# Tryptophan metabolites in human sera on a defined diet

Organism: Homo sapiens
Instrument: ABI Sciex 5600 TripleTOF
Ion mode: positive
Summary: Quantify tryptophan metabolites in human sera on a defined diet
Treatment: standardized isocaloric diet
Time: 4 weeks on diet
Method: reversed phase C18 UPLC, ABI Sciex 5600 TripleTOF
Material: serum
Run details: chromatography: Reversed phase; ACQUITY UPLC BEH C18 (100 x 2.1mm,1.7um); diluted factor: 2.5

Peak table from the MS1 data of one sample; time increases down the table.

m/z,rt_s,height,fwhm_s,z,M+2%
165.071,76,2.3e3,11,-,-
136.088,76,2.2e3,7,1,-
123.055,76,8.5e2,7,-,-
147.058,76,7.5e2,14,-,-
166.075,76,5.6e2,7,-,-
119.060,76,4.4e2,7,-,-
269.056,78,1.5e3,7,-,-
152.021,83,3.7e2,9,-,-
234.008,85,3.4e3,9,-,-
206.009,85,3.4e3,9,-,-
161.977,85,8.8e2,11,-,-
133.978,85,8.0e2,7,-,-
186.077,85,8.0e2,25,-,-
110.985,85,5.2e2,7,-,-
253.146,85,4.7e2,9,-,-
175.010,85,4.7e2,9,-,-
113.973,85,4.5e2,25,-,-
465.500,85,3.9e2,18,-,-
132.114,88,1.1e4,11,1,-
86.103,88,1.0e4,14,1,-
113.044,88,5.3e2,9,-,-
195.932,90,5.1e2,23,-,-
371.144,90,4.9e2,16,-,-
203.073,90,3.9e2,16,-,-
89.947,92,8.9e2,21,-,-
117.945,92,8.4e2,21,-,-
141.972,92,4.6e2,28,-,-
97.975,92,4.0e2,32,-,-
158.977,94,2.5e3,21,1,-
96.968,94,2.3e3,25,-,-
130.978,94,2.2e3,23,-,-
112.965,94,1.7e3,21,-,-
352.354,94,1.6e3,11,-,-
225.282,94,8.8e2,21,-,-
353.360,94,7.2e2,9,1,-
145.943,94,6.9e2,16,-,-
157.981,94,6.9e2,11,-,-
186.975,94,5.9e2,14,-,-
391.331,94,5.8e2,14,-,-
277.251,94,5.5e2,18,-,-
143.972,94,5.5e2,25,-,-
141.178,94,5.0e2,11,-,-
126.980,94,4.4e2,12,-,-
208.967,94,4.4e2,11,-,-
190.954,94,4.4e2,11,-,-
115.974,94,4.2e2,9,-,-
114.981,94,4.1e2,21,-,-
351.343,94,4.0e2,23,-,-
279.192,94,4.0e2,12,-,-
123.066,94,3.9e2,21,-,-
341.133,94,3.8e2,23,-,-
130.061,99,1.8e3,9,-,-
84.050,99,6.8e2,9,-,-
294.188,101,3.8e2,11,-,-
137.058,104,1.6e3,11,-,-
86.066,111,1.2e3,9,-,-
128.082,117,9.7e2,9,-,-
155.097,117,8.4e2,12,-,-
109.085,117,4.9e2,7,-,-
133.941,117,4.1e2,23,-,-
277.252,117,4.1e2,25,1,-
148.946,117,4.0e2,23,1,45
232.180,122,7.2e2,7,-,-
391.330,122,5.8e2,14,1,-
297.293,122,3.9e2,14,-,-
371.147,127,6.3e2,11,-,-
149.038,127,6.0e2,18,-,-
97.975,127,6.0e2,71,-,-
225.282,127,5.9e2,18,-,-
220.204,127,4.8e2,11,-,-
94.074,127,4.7e2,11,-,-
203.075,127,4.6e2,9,-,-
120.091,136,1.6e4,7,1,-
166.103,136,1.1e4,7,1,-
103.063,136,1.3e3,7,-,-
149.074,138,5.9e2,11,-,-
143.972,154,4.7e2,67,-,-
158.977,157,2.6e3,57,1,-
186.077,157,1.1e3,11,1,-
117.945,157,9.7e2,78,-,-
89.947,157,9.5e2,60,-,-
145.943,157,9.1e2,18,1,-
186.975,157,7.8e2,14,1,-
195.932,157,7.3e2,21,1,-
136.075,157,6.2e2,48,-,-
335.165,157,5.0e2,12,-,-
241.278,157,4.9e2,12,-,-
371.146,157,4.9e2,14,-,-
114.982,157,4.6e2,23,-,-
127.050,157,4.5e2,16,-,-
236.964,157,4.1e2,16,-,-
231.203,157,4.0e2,12,-,-
391.329,157,3.9e2,12,1,-
352.355,159,1.9e3,14,-,-
130.978,159,1.8e3,92,-,-
353.359,159,8.8e2,23,1,-
129.082,159,6.8e2,14,-,-
141.972,159,6.0e2,46,-,-
217.128,159,4.3e2,14,-,-
208.965,159,4.0e2,32,-,-
